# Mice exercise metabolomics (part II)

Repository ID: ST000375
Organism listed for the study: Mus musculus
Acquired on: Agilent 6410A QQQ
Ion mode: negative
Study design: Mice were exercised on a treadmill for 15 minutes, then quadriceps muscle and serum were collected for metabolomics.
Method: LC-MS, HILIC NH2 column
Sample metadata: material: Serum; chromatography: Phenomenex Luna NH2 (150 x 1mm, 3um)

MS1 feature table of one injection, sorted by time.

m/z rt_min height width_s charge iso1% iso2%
263.056 16.37 9.1e2 16 - - -
162.845 16.37 8.7e2 12 - - -
603.006 16.39 2.3e3 8 1 20 -
274.056 16.39 1.5e3 18 - - -
463.040 16.39 1.2e3 11 - - -
94.984 16.39 9.6e2 28 - - -
156.921 16.39 8.3e2 12 - - -
255.235 16.40 3.9e3 254 - - -
127.081 16.40 3.4e3 7 - - -
195.817 16.40 1.6e3 13 - - -
160.848 16.40 1.4e3 12 - - -
110.904 16.40 1.3e3 10 - - -
138.947 16.40 1.2e3 7 - - -
114.929 16.40 1.1e3 42 - - -
192.959 16.40 8.8e2 15 - - -
154.950 16.42 3.2e3 16 - - -
154.922 16.42 2.9e3 4 - - -
208.856 16.42 1.2e3 5 - - -
307.082 16.42 1.0e3 15 - - -
172.893 16.42 8.6e2 7 - - -
210.933 16.44 2.7e3 11 - - -
190.891 16.44 1.1e3 9 - - -
345.095 16.44 1.1e3 17 - - -
304.069 16.44 7.8e2 12 - - -
156.994 16.45 1.2e3 17 - - -
339.036 16.45 1.1e3 19 - - -
118.947 16.45 8.8e2 10 - - -
360.001 16.47 1.5e3 9 - - -
559.069 16.47 1.1e3 29 1 27 -
256.240 16.47 8.7e2 16 - - -
228.850 16.47 8.1e2 10 - - -
360.006 16.49 1.7e3 10 - - -
108.905 16.49 1.2e3 19 - - -
263.052 16.49 9.4e2 12 - - -
395.977 16.50 2.3e3 8 - - -
136.936 16.50 1.2e3 5 - - -
327.019 16.50 7.9e2 10 - - -
173.960 16.50 7.9e2 19 - - -
467.063 16.50 7.8e2 8 - - -
188.904 16.52 1.1e3 34 - - -
248.975 16.54 3.5e3 23 - - -
116.963 16.54 1.4e3 32 - - -
112.899 16.54 8.9e2 31 - - -
230.848 16.54 8.7e2 11 - - -
513.300 16.54 7.9e2 35 - - -
470.260 16.55 1.5e3 31 - - -
220.890 16.55 1.3e3 32 - - -
596.024 16.55 1.1e3 23 1 42 -
596.019 16.57 1.5e3 13 1 31 -
330.084 16.57 1.1e3 13 - - -
110.901 16.57 9.9e2 9 - - -
250.981 16.57 9.6e2 14 - - -
96.973 16.57 9.2e2 8 - - -
331.103 16.57 9.1e2 19 - - -
256.238 16.57 7.9e2 31 - - -
208.939 16.59 3.2e3 12 - - -
210.929 16.59 2.2e3 14 - - -
489.280 16.59 1.0e3 26 - - -
345.015 16.60 1.5e3 5 - - -
156.992 16.60 1.2e3 21 - - -
434.918 16.62 2.7e3 7 - - -
398.959 16.62 2.5e3 9 - - -
401.006 16.62 1.2e3 5 - - -
288.911 16.62 1.1e3 10 - - -
382.986 16.62 1.0e3 6 - - -
418.946 16.62 1.0e3 7 - - -
317.982 16.62 1.0e3 7 - - -
339.040 16.62 9.9e2 13 - - -
115.078 16.62 8.9e2 20 - - -
258.925 16.62 8.2e2 28 - - -
398.954 16.64 2.7e3 8 - - -
274.055 16.64 1.6e3 7 - - -
380.990 16.64 1.4e3 5 - - -
280.025 16.64 1.3e3 6 - - -
211.001 16.64 1.2e3 10 - - -
436.914 16.64 1.1e3 9 - - -
503.271 16.64 1.1e3 16 - - -
647.067 16.64 9.5e2 6 - - -
339.034 16.64 7.9e2 19 - - -
399.030 16.65 3.6e3 6 - - -
345.091 16.65 1.1e3 12 - - -
337.060 16.65 1.1e3 7 - - -
685.107 16.65 1.1e3 5 - - -
708.049 16.65 1.1e3 5 - - -
670.092 16.65 1.0e3 4 - - -
503.278 16.65 9.9e2 42 - - -
495.916 16.65 9.7e2 7 - - -
228.848 16.65 8.2e2 9 - - -
435.008 16.67 3.7e3 7 - - -
162.842 16.67 1.3e3 11 - - -
457.944 16.67 1.2e3 7 - - -
368.043 16.67 1.0e3 8 - - -
176.048 16.67 9.8e2 29 - - -
459.942 16.67 9.0e2 6 - - -
383.059 16.67 8.3e2 7 - - -
388.138 16.67 8.0e2 16 - - -
1194.670 16.69 2.8e3 13 - - -
421.985 16.69 2.4e3 7 - - -
437.004 16.69 1.6e3 7 - - -
160.845 16.69 1.4e3 16 - - -
